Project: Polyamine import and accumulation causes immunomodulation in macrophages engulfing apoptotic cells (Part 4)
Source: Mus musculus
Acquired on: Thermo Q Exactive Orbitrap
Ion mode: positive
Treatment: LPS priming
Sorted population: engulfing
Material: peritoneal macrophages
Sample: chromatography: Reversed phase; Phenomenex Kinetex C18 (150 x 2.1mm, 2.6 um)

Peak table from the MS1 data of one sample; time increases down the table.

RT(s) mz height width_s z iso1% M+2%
249 294.862 9.5e5 16 - - -
249 404.815 7.4e5 15 - - -
249 204.966 7.2e5 21 - - -
249 182.977 7.0e5 10 - - -
249 167.982 6.9e5 14 - - -
249 159.965 5.2e5 13 - - -
249 173.988 4.4e5 13 - - -
249 302.895 3.3e5 15 - - -
249 114.020 3.0e5 21 - - -
249 288.918 2.7e5 12 - - -
249 168.993 2.3e5 10 - - -
249 139.998 2.1e5 7 - - -
249 145.929 1.6e5 3 - - -
249 402.820 1.6e5 3 - - -
249 292.866 1.3e5 5 - - -
249 170.977 1.3e5 8 - - -
249 179.014 1.2e5 3 - - -
249 111.985 1.2e6 18 - - -
249 349.017 9.0e5 12 - - -
249 210.488 3.4e5 11 - - -
249 220.935 3.2e5 15 - - -
249 127.967 2.9e5 17 - - -
249 277.023 2.8e5 14 - - -
249 275.888 2.6e5 11 - - -
249 243.996 2.6e5 7 - - -
249 163.491 2.5e5 15 - - -
249 302.914 1.8e5 18 - - -
249 293.854 1.7e5 6 - - -
249 176.952 1.5e5 2 - - -
249 191.956 1.5e5 3 - - -
249 108.056 1.3e5 2 - - -
249 232.998 6.2e5 15 - - -
249 118.065 3.0e5 21 - - -
249 218.033 2.0e5 13 - - -
249 238.927 1.9e5 10 - - -
249 489.968 1.6e5 7 - - -
249 165.994 1.6e5 6 - - -
249 130.050 1.5e5 5 - - -
249 234.006 1.3e5 2 - - -
250 82.023 1.8e5 8 - - -
250 260.924 2.1e5 8 - - -
250 201.999 2.0e5 23 - - -
250 154.486 2.0e5 3 - - -
250 102.038 1.7e5 3 - - -
250 163.990 1.4e5 3 - - -
250 249.970 1.3e5 10 - - -
250 170.469 4.0e5 11 - - -
250 159.962 3.8e5 23 - - -
250 189.959 3.5e5 15 - - -
250 117.935 3.2e5 23 - - -
250 308.857 1.8e5 3 - - -
250 213.946 1.7e5 7 - - -
250 167.985 1.5e5 2 - - -
250 118.028 1.4e5 2 - - -
250 127.075 1.4e5 3 - - -
251 113.518 1.9e5 3 - - -
251 90.507 9.9e5 2 - - -
251 206.938 2.5e5 11 - - -
251 126.956 2.4e5 22 - - -
252 236.938 3.5e5 24 - - -
252 224.996 3.3e5 20 - - -
252 120.026 1.8e5 2 - - -
252 135.992 1.5e5 3 - - -
252 131.082 1.3e5 2 - - -
252 122.964 1.2e5 4 - - -
252 306.891 1.3e5 3 - - -
252 119.037 1.2e5 3 - - -
253 184.961 4.4e5 20 - - -
253 190.003 2.6e5 17 - - -
253 89.003 1.7e5 4 - - -
253 171.034 1.5e5 3 - - -
253 138.067 1.4e5 4 - - -
253 148.018 1.4e5 3 - - -
253 158.541 1.4e5 2 - - -
253 202.016 1.1e5 4 - - -
253 138.480 6.0e5 26 - - -
253 237.992 5.7e5 25 - - -
253 127.972 2.3e5 32 - - -
253 101.035 1.4e5 5 - - -
253 108.518 1.3e5 2 - - -
253 172.993 1.3e5 3 - - -
253 155.002 1.2e5 6 - - -
253 276.896 1.5e6 20 - - -
253 90.507 1.1e6 5 - - -
253 175.012 5.0e5 14 - - -
253 142.967 1.6e5 25 - - -
253 141.952 1.5e5 2 - - -
253 108.015 1.5e5 2 - - -
253 188.457 1.3e5 4 - - -
254 156.966 1.1e6 25 - - -
254 251.023 4.1e5 15 - - -
254 148.474 1.7e5 11 - - -
254 405.823 1.5e5 2 - - -
254 297.029 1.2e5 2 - - -
254 114.519 1.2e5 2 - - -
254 172.152 1.2e5 3 - - -
254 363.789 1.1e5 3 - - -
254 105.017 2.0e5 2 - - -
254 176.952 1.7e5 10 - - -
254 105.520 1.6e5 3 - - -
